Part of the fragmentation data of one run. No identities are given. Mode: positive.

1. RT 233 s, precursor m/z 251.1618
ions = [(109.1031, 5), (111.0864, 7), (119.0896, 7), (121.0758, 5), (137.0990, 6), (167.0404, 5), (175.0256, 7), (191.1073, 11), (249.1511, 8), (251.1588, 100)]

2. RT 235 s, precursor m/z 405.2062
ions = [(199.0969, 24), (217.1082, 25), (227.1252, 73), (243.1199, 34), (245.1444, 47), (387.1758, 57), (387.2040, 100), (388.1893, 24), (403.1612, 41), (403.1991, 25)]

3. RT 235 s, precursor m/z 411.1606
ions = [(95.0882, 13), (191.1127, 12), (265.1882, 10), (291.1204, 12), (351.1393, 16), (377.2092, 8), (409.1732, 9), (409.2128, 19), (409.2637, 19), (411.1610, 100)]

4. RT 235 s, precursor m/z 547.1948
ions = [(233.0752, 11), (261.1116, 3), (265.1028, 2), (335.1812, 3), (335.2251, 2), (336.1897, 2), (337.1026, 100), (337.1972, 2), (338.1132, 16), (339.1121, 3)]

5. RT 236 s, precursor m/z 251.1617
ions = [(139.0150, 8), (151.1116, 9), (160.0734, 10), (165.0925, 8), (170.0076, 8), (173.0956, 13), (205.1577, 12), (233.1588, 17), (235.1685, 19), (251.1614, 100)]

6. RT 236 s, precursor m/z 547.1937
ions = [(115.9612, 7), (233.0811, 16), (261.1091, 9), (262.1184, 14), (267.1609, 7), (307.1445, 13), (309.1754, 8), (337.1039, 100), (338.1082, 24), (455.1708, 7)]

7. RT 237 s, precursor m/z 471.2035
ions = [(233.0791, 42), (234.0561, 3), (234.0854, 4), (261.0365, 4), (261.1100, 100), (262.1127, 14), (337.0879, 3), (468.1784, 3), (469.1818, 3), (469.2751, 5)]

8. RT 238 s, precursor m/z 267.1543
ions = [(91.0508, 7), (93.0544, 8), (105.0558, 7), (107.0824, 11), (125.0983, 7), (159.1200, 6), (195.1375, 13), (209.1046, 9), (251.2024, 10), (267.1581, 100)]

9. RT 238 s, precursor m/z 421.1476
ions = [(183.1047, 1), (209.0726, 2), (261.0878, 2), (291.1622, 1), (295.1898, 2), (309.0125, 1), (403.2746, 1), (405.2174, 1), (419.2386, 8), (421.1455, 100)]

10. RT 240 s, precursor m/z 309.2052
ions = [(131.0797, 19), (133.0574, 18), (157.0502, 20), (171.1183, 19), (189.1291, 20), (205.9908, 18), (236.0704, 20), (255.1754, 22), (291.1751, 25), (307.1866, 100)]

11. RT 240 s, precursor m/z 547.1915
ions = [(233.0663, 20), (261.1048, 54), (262.1119, 12), (307.1889, 15), (309.1327, 17), (309.1677, 12), (309.2066, 11), (337.0587, 16), (337.1018, 100), (338.1198, 17)]

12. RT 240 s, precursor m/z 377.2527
ions = [(149.0564, 24), (160.1213, 16), (217.1425, 27), (249.1881, 14), (258.1100, 16), (311.1537, 26), (359.1842, 16), (359.2401, 100), (360.2568, 14), (375.1797, 38)]

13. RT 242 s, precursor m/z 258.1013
ions = [(105.0341, 53), (106.0387, 24), (160.9917, 36), (163.0744, 100), (164.0779, 70), (179.0002, 31), (197.0118, 46), (215.0218, 86), (239.1210, 22), (240.1330, 53)]

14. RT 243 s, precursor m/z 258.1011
ions = [(105.0347, 100), (160.9880, 24), (163.0764, 75), (164.0484, 23), (164.0787, 49), (179.0010, 41), (197.0103, 45), (215.0198, 53), (216.0234, 29), (240.1189, 24)]

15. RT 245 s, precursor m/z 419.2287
ions = [(213.1124, 32), (227.1256, 76), (231.1203, 88), (245.1406, 100), (261.0601, 20), (261.1144, 31), (383.1856, 25), (383.2030, 23), (401.2146, 63), (402.2149, 24)]

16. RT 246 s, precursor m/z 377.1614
ions = [(149.0563, 5), (160.9879, 14), (179.0012, 7), (197.0121, 4), (197.0806, 5), (258.0995, 100), (277.0650, 7), (289.1331, 4), (295.0883, 20), (313.0922, 10)]

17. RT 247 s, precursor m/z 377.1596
ions = [(160.9906, 15), (178.9953, 6), (197.0151, 6), (215.0206, 8), (258.1006, 100), (259.0969, 11), (277.0718, 11), (295.0806, 22), (296.0912, 7), (313.0941, 9)]

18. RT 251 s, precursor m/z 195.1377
ions = [(95.0857, 18), (97.0720, 30), (107.0806, 19), (119.0818, 19), (121.1008, 18), (129.0954, 18), (159.1197, 18), (165.1617, 20), (177.1238, 18), (195.1345, 100)]

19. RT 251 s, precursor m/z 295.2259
ions = [(105.0548, 23), (107.0678, 21), (189.1104, 32), (197.0214, 21), (205.7732, 23), (277.1734, 24), (277.2124, 100), (278.2179, 33), (293.1739, 46), (295.2221, 65)]

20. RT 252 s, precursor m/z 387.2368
ions = [(109.1021, 31), (111.0801, 36), (183.1369, 48), (189.1155, 61), (229.2050, 33), (293.2067, 40), (369.2100, 44), (385.2049, 43), (385.2686, 44), (387.2310, 100)]

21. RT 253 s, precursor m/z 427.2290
ions = [(83.0467, 12), (91.0514, 11), (228.1150, 12), (253.0552, 13), (257.1397, 11), (261.1096, 16), (267.1727, 17), (393.2560, 12), (425.2140, 100), (425.2470, 74)]

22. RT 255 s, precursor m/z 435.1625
ions = [(175.1066, 2), (233.0655, 2), (235.1353, 3), (243.0882, 2), (245.1316, 2), (377.1478, 5), (378.1612, 2), (433.2117, 10), (433.2599, 4), (435.1598, 100)]

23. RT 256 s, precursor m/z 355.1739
ions = [(95.0502, 17), (105.0337, 16), (167.0753, 17), (175.1158, 33), (235.1348, 100), (236.1356, 40), (295.1504, 38), (319.2220, 14), (353.1917, 42), (353.2261, 52)]

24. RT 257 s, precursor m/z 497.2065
ions = [(163.0736, 4), (259.0928, 77), (260.0932, 13), (261.1073, 100), (262.1174, 10), (337.1039, 5), (437.1789, 8), (495.1699, 4), (495.2419, 5), (497.2047, 20)]

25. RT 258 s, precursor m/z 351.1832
ions = [(161.0895, 25), (161.1150, 21), (195.0957, 50), (206.1205, 23), (221.0517, 21), (243.0637, 23), (277.1825, 22), (285.0829, 22), (349.1852, 100), (351.1798, 94)]

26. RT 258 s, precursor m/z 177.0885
ions = [(158.0066, 3), (177.0866, 100)]

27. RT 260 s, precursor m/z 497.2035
ions = [(175.1100, 19), (261.1072, 100), (337.1158, 11), (377.1299, 10), (377.1532, 11), (457.1979, 17), (477.2374, 9), (495.2469, 18), (495.3000, 19), (497.2003, 68)]

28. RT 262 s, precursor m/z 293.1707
ions = [(111.0845, 14), (123.0454, 18), (161.1332, 16), (183.0927, 13), (217.1275, 19), (235.1263, 15), (267.1646, 16), (275.1916, 19), (291.1984, 14), (293.1698, 100)]

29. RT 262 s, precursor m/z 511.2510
ions = [(121.1040, 39), (173.0979, 41), (183.1034, 39), (205.0976, 42), (261.1109, 44), (267.1228, 69), (323.1445, 86), (508.3034, 40), (509.2590, 59), (509.2882, 100)]

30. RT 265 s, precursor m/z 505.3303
ions = [(168.1084, 9), (233.0784, 15), (249.0576, 8), (261.1057, 17), (267.1146, 8), (267.1534, 22), (293.1784, 8), (485.2731, 9), (503.2868, 22), (505.3323, 100)]

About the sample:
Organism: Homo sapiens
Acquired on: maXis
Clinical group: deceased
Extract: 80% methanol
Method: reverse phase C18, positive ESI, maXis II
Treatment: decomposition of donor body outdoors
Material: skin swab
Data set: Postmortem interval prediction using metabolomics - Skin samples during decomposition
